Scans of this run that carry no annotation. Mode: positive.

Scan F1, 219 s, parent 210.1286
191.089 272
192.095 999
193.102 480

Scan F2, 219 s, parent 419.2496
191.089 68
192.095 260
193.102 101
210.128 999
341.002 58

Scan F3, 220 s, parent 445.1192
120.076 63
172.908 37
196.771 49
196.798 79
196.851 32
196.877 42
199.251 43
200.073 71
270.169 69
325.107 42
325.316 33
340.999 197
342.896 59
352.871 68
359.026 75
409.246 56
429.088 999

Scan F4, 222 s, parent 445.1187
120.091 56
142.919 47
168.029 44
172.933 37
196.806 59
196.829 76
196.909 65
199.250 45
200.073 73
270.207 81
283.882 38
340.983 241
341.020 132
342.915 66
352.919 63
359.027 73
409.303 60
429.088 999

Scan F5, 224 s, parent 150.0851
68.908 31
70.882 48
70.887 66
70.899 56
70.905 41
70.917 49
71.978 42
94.883 57
107.085 62
118.069 37
120.086 96
123.097 999
142.914 54

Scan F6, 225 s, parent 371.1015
143.004 85
173.034 96
196.776 56
196.796 83
196.822 43
196.855 49
196.874 50
196.955 54
199.252 72
200.072 107
275.861 43
283.109 50
324.973 47
340.988 245
342.904 110
348.927 47
353.129 131
355.070 999

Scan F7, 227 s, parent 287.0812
70.882 56
70.887 50
70.897 30
70.904 42
70.921 48
120.081 46
156.840 34
172.915 31
177.067 999
196.805 32
196.833 45
196.902 42
196.917 36
199.250 54
200.074 81
270.179 69

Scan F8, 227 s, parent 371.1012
94.886 90
120.089 86
168.019 66
172.928 72
196.783 155
196.873 79
196.924 62
196.954 76
197.037 65
199.251 84
200.073 124
270.201 140
325.165 66
340.938 84
340.999 348
342.895 104
352.912 136
355.069 999

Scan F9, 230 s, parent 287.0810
68.952 32
70.883 42
70.889 70
70.894 32
70.900 36
94.872 66
120.072 83
142.896 47
177.067 999
196.765 43
196.794 82
196.829 39
196.874 64
199.249 58
200.073 81
245.086 35
270.162 101
285.078 32

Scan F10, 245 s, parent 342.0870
88.022 50
94.875 59
120.076 109
134.027 400
142.901 49
176.037 999
196.805 77
196.841 45
196.858 93
196.940 62
197.102 45
199.256 71
200.075 110
270.171 123
279.160 46
297.155 58
325.036 61
325.206 71

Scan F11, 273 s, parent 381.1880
120.068 98
196.766 130
196.798 81
196.812 138
196.855 130
196.939 97
199.255 84
200.075 168
218.783 82
235.082 166
270.147 145
285.185 110
317.189 999
318.152 154
341.030 383
341.145 91
342.911 136
352.844 109

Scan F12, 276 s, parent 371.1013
94.874 92
120.075 133
168.027 77
196.780 97
196.863 96
196.895 100
196.922 100
199.251 78
200.075 169
270.171 176
325.368 98
340.927 106
341.034 492
341.144 95
342.908 175
348.919 81
352.873 134
355.069 999

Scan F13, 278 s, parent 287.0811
70.887 54
70.899 36
70.904 37
70.910 40
70.916 41
70.921 62
70.934 38
94.879 37
120.082 57
177.067 999
196.773 39
196.796 44
196.835 38
196.888 38
196.983 47
199.253 39
200.077 65
270.183 63

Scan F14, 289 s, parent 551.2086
196.827 52
200.078 62
287.100 999
311.124 104
328.150 160
329.135 98
341.009 143
342.916 55
361.141 84
379.149 110
415.146 99
446.192 220
463.218 53
466.749 81
489.197 166
507.208 263
533.188 319
534.167 91

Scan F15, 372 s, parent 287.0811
70.878 46
70.886 72
70.901 52
70.903 74
70.917 63
70.921 79
70.934 48
70.938 46
120.087 42
177.067 999
196.776 51
196.813 72
196.871 58
196.890 47
196.935 62
196.960 42
197.013 50
200.078 64

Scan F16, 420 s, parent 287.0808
70.881 43
70.886 64
70.896 71
70.904 52
70.912 49
70.922 71
70.940 45
94.880 50
120.086 43
131.837 40
177.067 999
196.803 48
196.819 47
196.890 79
196.976 61
199.249 47
200.068 66
270.184 55

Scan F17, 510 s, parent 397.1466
120.092 74
172.933 62
196.771 57
196.788 69
196.835 94
196.866 73
196.914 72
199.249 71
200.069 110
270.210 126
325.125 999
325.216 70
325.268 51
340.908 51
340.963 51
341.014 276
342.899 64
352.922 105

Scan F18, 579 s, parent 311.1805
237.112 445
255.122 420
293.174 999

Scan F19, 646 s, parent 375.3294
142.980 77
143.000 76
196.783 108
196.801 124
196.843 113
196.874 78
196.893 101
196.910 88
196.977 114
199.245 95
200.068 134
211.206 206
313.237 999
325.278 99
341.090 394
341.202 83
342.901 133
348.882 99

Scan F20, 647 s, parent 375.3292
94.880 85
131.831 101
131.842 88
168.020 93
196.810 159
196.834 111
196.880 147
196.936 108
196.960 143
199.247 98
200.070 209
211.205 280
270.178 97
313.237 999
325.248 86
341.098 555
342.896 244
352.879 88

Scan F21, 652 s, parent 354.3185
94.884 110
120.090 147
131.836 98
196.783 174
196.812 128
196.854 108
196.878 157
196.956 123
197.039 98
199.246 103
200.067 189
270.204 189
313.292 328
325.338 116
331.303 999
341.054 539
341.158 103
342.909 143

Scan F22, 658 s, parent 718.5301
196.795 55
196.814 60
196.841 70
196.897 70
196.977 59
199.241 59
200.070 88
270.168 71
341.077 241
342.898 88
409.257 54
466.717 113
474.898 63
547.332 84
571.592 114
672.070 165
683.849 52
701.504 999

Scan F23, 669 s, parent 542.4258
196.854 130
196.868 114
196.912 85
196.937 141
196.985 79
197.019 114
197.035 75
200.070 110
270.196 128
341.076 388
342.896 113
348.922 76
352.906 125
409.293 103
466.716 206
474.917 102
480.345 89
525.398 999

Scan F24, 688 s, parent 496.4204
196.773 171
196.806 148
196.853 144
196.898 154
196.979 128
200.066 219
270.174 225
341.104 314
341.122 320
341.166 197
342.886 198
348.926 148
352.884 152
409.259 143
466.703 257
474.921 125
479.393 999
480.300 114

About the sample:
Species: Homo sapiens
Instrument: LTQ Orbitrap
Time: 240 min
Treatment: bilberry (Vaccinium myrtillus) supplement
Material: urine
Method: positive ionization, DDA, LTQ Orbitrap
Title: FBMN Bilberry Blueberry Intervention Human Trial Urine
